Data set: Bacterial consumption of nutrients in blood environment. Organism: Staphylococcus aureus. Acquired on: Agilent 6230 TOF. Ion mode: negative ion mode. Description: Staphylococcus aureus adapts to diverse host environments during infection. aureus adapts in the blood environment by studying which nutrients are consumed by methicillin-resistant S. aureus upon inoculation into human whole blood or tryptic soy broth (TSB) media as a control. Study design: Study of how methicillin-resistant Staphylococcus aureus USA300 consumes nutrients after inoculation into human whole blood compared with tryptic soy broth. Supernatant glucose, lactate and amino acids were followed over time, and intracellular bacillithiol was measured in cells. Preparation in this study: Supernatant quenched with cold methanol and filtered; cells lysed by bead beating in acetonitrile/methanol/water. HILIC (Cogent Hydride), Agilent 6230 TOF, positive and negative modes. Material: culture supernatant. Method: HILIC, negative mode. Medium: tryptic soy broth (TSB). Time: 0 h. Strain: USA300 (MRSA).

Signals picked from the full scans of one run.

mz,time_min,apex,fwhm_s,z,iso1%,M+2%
671.229,3.55,1.1e4,23,-,-,-
545.201,3.55,9.0e3,27,-,-,-
431.134,3.55,7.5e3,15,-,-,-
804.188,3.55,6.9e3,17,-,-,-
837.116,3.55,6.8e3,16,-,-,-
777.159,3.57,5.4e4,18,1,28,71
839.159,3.57,4.3e4,19,-,-,-
459.044,3.57,2.1e4,25,-,-,-
809.170,3.57,1.1e4,17,1,29,51
987.336,3.57,8.7e3,28,1,58,-
572.271,3.60,1.1e4,30,-,-,-
871.171,3.60,6.6e3,18,-,-,-
748.300,3.62,1.8e4,11,1,38,-
603.172,3.62,1.8e4,8,-,-,-
513.060,3.62,1.7e4,25,-,-,-
620.241,3.62,1.6e4,16,-,-,-
670.326,3.62,1.4e4,24,1,49,-
861.141,3.62,1.1e4,24,-,-,-
656.319,3.62,9.4e3,15,-,-,-
615.259,3.62,9.3e3,21,-,-,-
762.313,3.62,8.3e3,12,-,-,-
835.121,3.62,7.1e3,18,-,-,-
897.118,3.62,6.6e3,23,-,-,-
601.242,3.63,4.5e4,18,1,30,29
716.322,3.63,2.5e4,26,-,-,-
447.071,3.63,2.1e4,20,-,-,-
365.090,3.63,8.9e3,8,-,-,-
378.917,3.63,8.9e3,146,-,-,-
446.079,3.63,8.8e3,24,-,-,-
589.224,3.63,8.7e3,32,-,-,-
660.231,3.63,8.1e3,36,-,-,-
636.260,3.63,8.1e3,18,-,-,-
631.247,3.63,6.4e3,22,-,-,-
497.044,3.65,3.2e4,29,1,21,42
435.043,3.65,2.9e4,27,1,20,78
441.033,3.65,1.2e4,7,-,-,-
985.325,3.65,8.5e3,11,-,-,-
575.060,3.65,7.0e3,25,-,-,-
515.058,3.65,6.8e3,21,-,-,-
579.207,3.67,3.6e4,28,-,-,-
406.117,3.67,1.9e4,12,-,-,-
611.243,3.67,9.0e3,46,-,-,-
717.326,3.68,1.0e4,27,-,-,-
555.002,3.68,9.3e3,12,-,-,-
278.125,3.68,9.1e3,9,-,-,-
470.185,3.68,8.8e3,15,-,-,-
923.325,3.68,8.3e3,11,1,52,-
330.114,3.70,4.2e4,9,-,-,-
865.366,3.70,4.0e4,12,1,48,19
823.553,3.70,3.8e4,13,1,54,16
442.160,3.70,2.9e4,13,-,-,-
314.100,3.70,2.5e4,12,-,-,-
329.125,3.70,2.4e4,9,-,-,-
456.172,3.70,2.1e4,15,-,-,-
355.134,3.70,2.1e4,12,-,-,-
705.294,3.70,1.4e4,11,1,66,-
331.137,3.70,8.8e3,10,-,-,-
262.060,3.70,8.1e3,14,-,-,-
565.031,3.70,8.0e3,11,-,-,-
503.031,3.70,7.9e3,24,-,-,-
240.987,3.70,6.7e3,10,-,-,-
767.365,3.70,6.4e3,14,-,-,-
351.085,3.72,1.4e4,11,-,-,-
815.343,3.72,1.2e4,24,1,51,-
713.369,3.72,1.0e4,15,-,-,-
316.108,3.72,9.9e3,8,-,-,-
529.235,3.72,7.4e3,7,-,-,-
406.180,3.73,3.6e4,12,-,-,-
407.178,3.73,1.3e4,12,-,-,-
458.171,3.73,1.0e4,7,-,-,-
787.387,3.73,8.3e3,13,-,-,-
261.054,3.75,4.8e4,18,-,-,-
263.056,3.75,3.3e4,9,-,-,-
363.175,3.75,2.9e4,9,-,-,-
401.153,3.75,2.6e4,13,-,-,-
308.098,3.75,2.2e4,18,-,-,-
450.213,3.75,1.3e4,11,-,-,-
319.085,3.75,1.3e4,10,-,-,-
331.144,3.75,1.1e4,6,-,-,-
477.222,3.75,9.0e3,7,-,-,-
153.867,3.75,8.8e3,20,-,-,-
621.231,3.77,3.8e4,24,-,-,-
309.092,3.77,2.9e4,10,-,-,-
290.081,3.77,1.0e4,12,-,-,-
416.147,3.77,1.0e4,13,-,-,-
1037.995,3.77,8.2e3,11,-,-,-
484.201,3.77,7.3e3,17,-,-,-
483.204,3.77,6.8e3,11,-,-,-
226.039,3.78,1.7e4,11,-,-,-
311.083,3.78,1.4e4,12,-,-,-
622.242,3.78,1.3e4,28,-,-,-
397.164,3.78,9.2e3,10,-,-,-
312.189,3.78,9.0e3,26,-,-,-
473.242,3.78,8.0e3,7,-,-,-
612.263,3.80,3.5e4,24,1,38,-
349.093,3.80,2.3e4,28,-,-,-
455.245,3.80,1.5e4,16,-,-,-
487.212,3.80,1.2e4,28,-,-,-
421.189,3.80,1.1e4,6,-,-,-
164.956,3.80,1.0e4,40,-,-,-
496.303,3.80,9.9e3,16,-,-,-
428.179,3.80,9.5e3,9,-,-,-
779.331,3.80,7.5e3,18,-,-,-
643.213,3.82,2.4e4,19,-,-,-
817.444,3.82,2.1e4,15,1,53,-
701.167,3.82,1.1e4,20,-,-,-
303.151,3.82,9.7e3,12,-,-,-
763.173,3.82,8.6e3,17,-,-,-
360.110,3.82,8.3e3,9,-,-,-
321.095,3.82,7.4e3,12,-,-,-
415.215,3.83,3.0e4,16,-,-,-
470.195,3.83,1.3e4,27,-,-,-
562.278,3.83,1.3e4,12,1,48,-
273.128,3.83,1.2e4,6,-,-,-
432.177,3.83,9.1e3,22,-,-,-
535.225,3.83,9.0e3,8,-,-,-
182.032,3.83,8.9e3,48,-,-,-
467.208,3.83,8.1e3,5,-,-,-
456.239,3.83,8.0e3,6,-,-,-
609.277,3.83,7.3e3,14,-,-,-
1037.979,3.83,7.3e3,7,-,-,-
498.315,3.83,6.7e3,12,-,-,-
348.168,3.85,5.0e4,24,-,-,-
342.165,3.85,4.1e4,22,-,-,-
581.210,3.85,4.1e4,20,1,30,49
424.181,3.85,2.2e4,28,-,-,-
333.067,3.85,1.9e4,10,-,-,-
573.495,3.85,1.9e4,49,-,-,-
269.039,3.85,1.8e4,11,-,-,-
533.218,3.85,1.8e4,19,-,-,-
559.294,3.85,1.6e4,8,-,-,-
723.365,3.85,1.6e4,22,-,-,-
154.927,3.85,1.5e4,30,-,-,-
397.168,3.85,1.2e4,12,-,-,-
310.103,3.85,1.2e4,6,-,-,-
477.242,3.85,1.1e4,7,-,-,-
560.286,3.85,9.1e3,12,-,-,-
252.033,3.85,8.4e3,11,-,-,-
639.172,3.85,7.8e3,17,-,-,-
649.209,3.85,7.8e3,19,-,-,-
486.205,3.85,7.7e3,8,-,-,-
659.229,3.85,6.7e3,13,-,-,-
314.205,3.85,6.5e3,8,-,-,-
543.230,3.85,6.4e3,7,-,-,-
225.009,3.87,4.7e4,15,-,-,-
334.056,3.87,4.3e4,13,-,-,-
359.080,3.87,3.1e4,12,-,-,-
189.033,3.87,2.3e4,15,-,-,-
335.071,3.87,1.2e4,13,-,-,-
301.114,3.87,1.1e4,6,-,-,-
508.235,3.87,1.1e4,18,-,-,-
427.191,3.87,1.0e4,9,-,-,-
263.997,3.87,9.5e3,11,-,-,-
275.084,3.87,8.8e3,7,-,-,-
473.237,3.87,8.5e3,14,-,-,-
235.038,3.87,7.8e3,16,-,-,-
303.029,3.87,7.7e3,10,-,-,-
419.117,3.88,3.4e4,8,-,-,-
591.247,3.88,1.7e4,23,-,-,-
383.149,3.88,1.5e4,16,-,-,-
540.261,3.88,1.2e4,10,-,-,-
410.080,3.88,1.1e4,8,-,-,-
271.123,3.88,9.9e3,11,-,-,-
220.071,3.88,9.8e3,48,-,-,-
89.024,3.90,3.4e4,75,-,-,-
507.239,3.90,3.0e4,35,-,-,-
652.296,3.90,1.3e4,26,-,-,-
357.114,3.90,1.1e4,14,-,-,-
128.034,3.90,9.1e3,63,-,-,-
592.266,3.90,7.6e3,21,-,-,-
309.108,3.92,1.6e4,5,-,-,-
496.294,3.92,1.1e4,6,-,-,-
511.264,3.92,1.1e4,15,-,-,-
521.217,3.92,9.9e3,14,-,-,-
493.237,3.92,8.9e3,12,-,-,-
248.038,3.92,7.3e3,11,-,-,-
416.164,3.93,1.3e4,7,-,-,-
236.091,3.93,1.3e4,22,-,-,-
422.188,3.93,1.2e4,16,-,-,-
94.924,3.93,1.0e4,32,-,-,-
711.256,3.93,8.8e3,43,-,-,-
340.113,3.93,7.5e3,8,-,-,-
456.179,3.95,2.6e4,11,-,-,-
353.138,3.95,2.6e4,8,-,-,-
420.129,3.95,2.5e4,26,-,-,-
334.153,3.95,2.5e4,33,1,29,-
599.526,3.95,2.2e4,39,-,-,-
420.194,3.95,1.8e4,35,-,-,-
279.136,3.95,1.7e4,4,-,-,-
419.198,3.95,1.6e4,36,-,-,-
301.122,3.95,1.3e4,7,-,-,-
344.048,3.95,1.1e4,12,-,-,-
300.060,3.95,1.0e4,12,-,-,-
535.218,3.95,7.9e3,12,-,-,-
459.208,3.95,7.5e3,11,-,-,-
232.940,3.95,7.4e3,32,-,-,-
278.135,3.95,6.9e3,9,-,-,-
482.156,3.97,2.5e4,10,-,-,-
102.956,3.97,2.0e4,39,-,-,-
436.191,3.97,1.7e4,18,-,-,-
92.927,3.97,1.6e4,33,-,-,-
133.012,3.97,1.1e4,59,-,-,-
323.032,3.97,9.8e3,36,-,-,-
319.107,3.97,8.5e3,6,-,-,-
601.527,3.97,8.1e3,35,-,-,-
466.168,3.97,8.1e3,5,-,-,-
439.260,3.97,7.8e3,7,-,-,-
413.173,3.98,1.1e4,16,-,-,-
157.009,3.98,7.6e3,36,-,-,-
502.234,3.98,7.3e3,9,-,-,-
534.253,3.98,7.1e3,8,-,-,-
491.244,3.98,7.0e3,7,-,-,-
325.116,4.00,2.5e4,29,-,-,-
449.136,4.00,1.8e4,9,-,-,-
261.046,4.00,1.8e4,4,-,-,-
307.103,4.00,1.6e4,15,-,-,-
458.180,4.00,1.2e4,11,-,-,-
175.981,4.00,1.2e4,57,-,-,-
451.134,4.00,1.2e4,9,-,-,-
226.062,4.00,1.0e4,5,-,-,-
328.218,4.00,9.1e3,16,-,-,-
579.228,4.00,7.6e3,11,-,-,-
538.219,4.00,7.1e3,5,-,-,-
648.329,4.00,6.5e3,18,-,-,-
386.147,4.02,3.6e4,22,-,-,-
450.144,4.02,1.7e4,32,-,-,-
140.985,4.02,1.6e4,71,-,-,-
360.171,4.02,1.3e4,8,-,-,-
452.146,4.02,1.1e4,14,-,-,-
724.375,4.02,8.1e3,22,-,-,-
548.291,4.02,7.4e3,9,-,-,-
510.242,4.02,6.8e3,16,-,-,-
347.119,4.02,6.5e3,9,-,-,-
572.499,4.03,1.9e4,41,-,-,-
478.209,4.03,1.0e4,15,-,-,-
316.112,4.05,9.7e3,16,-,-,-
610.295,4.05,9.1e3,30,-,-,-
460.193,4.05,7.4e3,9,-,-,-
111.865,4.05,7.1e3,18,-,-,-
536.263,4.05,7.1e3,19,-,-,-
292.148,4.07,5.1e4,44,-,-,-
499.185,4.07,3.9e4,9,1,30,-
509.245,4.07,2.0e4,37,-,-,-
422.161,4.07,1.5e4,10,-,-,-
170.943,4.07,1.2e4,60,-,-,-
269.126,4.07,1.0e4,26,-,-,-
369.142,4.07,1.0e4,8,-,-,-
430.159,4.07,9.5e3,4,-,-,-
573.308,4.07,8.9e3,14,-,-,-
476.160,4.07,8.2e3,12,-,-,-
533.229,4.07,7.8e3,19,-,-,-
288.111,4.07,6.7e3,6,-,-,-
409.208,4.08,2.7e4,33,-,-,-
287.114,4.08,2.4e4,13,-,-,-
465.235,4.08,1.6e4,8,-,-,-
574.497,4.08,6.6e3,30,-,-,-
651.216,4.08,6.5e3,13,-,-,-
571.496,4.10,4.3e4,48,-,-,-
289.134,4.10,2.5e4,20,-,-,-
415.204,4.10,2.3e4,9,-,-,-
374.194,4.10,1.8e4,29,-,-,-
305.085,4.10,1.8e4,16,-,-,-
390.148,4.10,1.4e4,8,-,-,-
303.144,4.10,1.3e4,6,-,-,-
314.200,4.10,1.3e4,12,-,-,-
598.515,4.10,1.2e4,43,-,-,-
773.246,4.10,1.2e4,23,-,-,-
468.204,4.10,1.1e4,30,-,-,-
351.087,4.10,1.0e4,5,-,-,-
226.066,4.10,9.7e3,14,-,-,-
600.530,4.10,8.9e3,33,-,-,-
146.962,4.10,7.8e3,27,-,-,-
248.042,4.10,7.6e3,28,-,-,-
795.224,4.10,6.8e3,8,-,-,-
355.092,4.12,3.3e4,8,-,-,-
488.232,4.12,3.3e4,24,-,-,-
495.298,4.12,3.0e4,56,1,39,43
353.153,4.12,2.8e4,10,-,-,-
280.096,4.12,2.6e4,10,-,-,-
392.178,4.12,2.6e4,37,-,-,-
437.220,4.12,2.5e4,23,-,-,-
475.154,4.12,2.2e4,19,-,-,-
165.020,4.12,2.0e4,63,-,-,-
477.241,4.12,2.0e4,10,-,-,-
299.106,4.12,1.9e4,40,-,-,-
416.167,4.12,1.6e4,16,-,-,-
208.933,4.12,1.6e4,29,-,-,-
395.179,4.12,1.5e4,25,-,-,-
788.368,4.12,1.3e4,15,-,-,-
459.228,4.12,1.2e4,28,-,-,-
501.227,4.12,1.1e4,34,-,-,-
534.290,4.12,9.9e3,24,-,-,-
549.243,4.12,9.5e3,14,-,-,-
244.039,4.12,9.3e3,13,-,-,-
452.155,4.12,8.8e3,5,-,-,-
119.946,4.12,8.5e3,27,-,-,-
104.953,4.12,8.0e3,34,-,-,-
536.274,4.12,7.8e3,11,-,-,-
321.109,4.12,7.7e3,12,-,-,-
103.001,4.12,6.9e3,55,-,-,-
431.176,4.12,6.7e3,12,-,-,-
206.055,4.13,5.8e4,19,1,13,-
464.203,4.13,2.7e4,6,-,-,-
384.162,4.13,2.7e4,34,-,-,-
435.116,4.13,2.0e4,11,-,-,-
225.015,4.13,1.5e4,7,-,-,-
391.209,4.13,1.5e4,37,-,-,-
473.207,4.13,1.2e4,8,-,-,-
478.216,4.13,1.1e4,8,-,-,-
511.135,4.13,9.4e3,10,-,-,-
375.102,4.13,8.0e3,9,-,-,-
646.306,4.13,7.9e3,17,-,-,-
588.301,4.13,7.8e3,14,-,-,-
440.172,4.13,7.1e3,7,-,-,-
391.119,4.15,2.9e4,20,-,-,-
294.057,4.15,2.0e4,18,-,-,-
390.156,4.15,1.9e4,20,-,-,-
469.213,4.15,1.6e4,39,-,-,-
513.241,4.15,1.5e4,49,-,-,-
401.161,4.15,1.4e4,16,-,-,-
361.104,4.15,1.4e4,16,-,-,-
459.221,4.15,1.2e4,12,-,-,-
459.316,4.15,1.1e4,46,-,-,-
311.108,4.15,1.1e4,35,-,-,-
316.106,4.15,1.0e4,8,-,-,-
439.270,4.15,9.8e3,9,-,-,-
399.162,4.15,8.9e3,14,-,-,-
173.054,4.15,7.7e3,8,-,-,-
632.359,4.15,6.8e3,5,-,-,-
1037.986,4.15,6.7e3,6,-,-,-
177.064,4.15,6.5e3,30,-,-,-
370.151,4.17,5.6e4,49,-,-,-
112.039,4.17,5.2e4,50,-,-,-
396.171,4.17,4.0e4,50,1,38,50
119.035,4.17,3.9e4,85,-,-,-
449.247,4.17,3.8e4,45,1,28,-
586.290,4.17,3.5e4,26,-,-,-
130.955,4.17,3.3e4,52,-,-,-
285.085,4.17,3.1e4,43,-,-,-
116.927,4.17,2.9e4,70,-,-,-
471.276,4.17,2.7e4,9,1,33,-
471.195,4.17,2.5e4,10,-,-,-
200.046,4.17,2.3e4,29,-,-,-
538.355,4.17,2.2e4,35,-,-,-
209.030,4.17,1.8e4,15,-,-,-
587.282,4.17,1.6e4,12,-,-,-
541.250,4.17,1.5e4,44,-,-,-
402.216,4.17,1.4e4,22,-,-,-
427.198,4.17,1.3e4,25,-,-,-
441.192,4.17,1.2e4,18,-,-,-
423.182,4.17,1.1e4,33,-,-,-
735.449,4.17,1.0e4,50,-,-,-
211.029,4.17,9.2e3,8,-,-,-
65.999,4.17,8.9e3,52,-,-,-
635.319,4.17,8.2e3,9,-,-,-
522.316,4.17,6.4e3,30,-,-,-
235.039,4.17,6.4e3,9,-,-,-
552.266,4.18,5.2e4,42,-,-,-
276.015,4.18,3.8e4,12,-,-,-
448.226,4.18,3.6e4,16,-,-,-
444.173,4.18,3.0e4,29,-,-,-
268.129,4.18,2.9e4,37,-,-,-
529.246,4.18,1.9e4,46,-,-,-
318.110,4.18,1.5e4,23,-,-,-
483.203,4.18,1.0e4,19,-,-,-
491.250,4.18,1.0e4,19,-,-,-
369.148,4.18,9.7e3,7,-,-,-
320.053,4.18,8.4e3,20,-,-,-
164.013,4.18,8.4e3,34,-,-,-
519.235,4.18,7.8e3,21,-,-,-
460.183,4.18,7.3e3,15,-,-,-
438.197,4.18,7.3e3,18,-,-,-
485.255,4.20,3.2e4,17,-,-,-
475.261,4.20,2.8e4,47,1,37,-
446.211,4.20,2.7e4,12,-,-,-
482.157,4.20,2.3e4,12,-,-,-
407.179,4.20,2.0e4,9,-,-,-
331.160,4.20,1.9e4,23,-,-,-
164.070,4.20,1.7e4,35,-,-,-
360.178,4.20,1.6e4,27,-,-,-
413.191,4.20,1.5e4,12,-,-,-
649.512,4.20,1.2e4,51,-,-,-
272.083,4.20,1.1e4,19,-,-,-
139.013,4.20,1.1e4,15,-,-,-
180.060,4.20,9.2e3,27,-,-,-
530.231,4.20,9.1e3,12,-,-,-
514.242,4.20,7.8e3,16,-,-,-
498.289,4.20,7.3e3,10,-,-,-
344.176,4.22,4.1e4,27,-,-,-
408.186,4.22,3.9e4,50,-,-,-
406.184,4.22,3.9e4,10,-,-,-
442.181,4.22,3.2e4,7,-,-,-
812.439,4.22,3.0e4,12,1,52,-
208.970,4.22,2.2e4,52,-,-,-
373.211,4.22,1.8e4,51,-,-,-
263.996,4.22,1.8e4,34,-,-,-
302.085,4.22,1.4e4,16,-,-,-
371.150,4.22,1.4e4,41,-,-,-
511.263,4.22,1.4e4,19,-,-,-
383.156,4.22,1.3e4,16,-,-,-
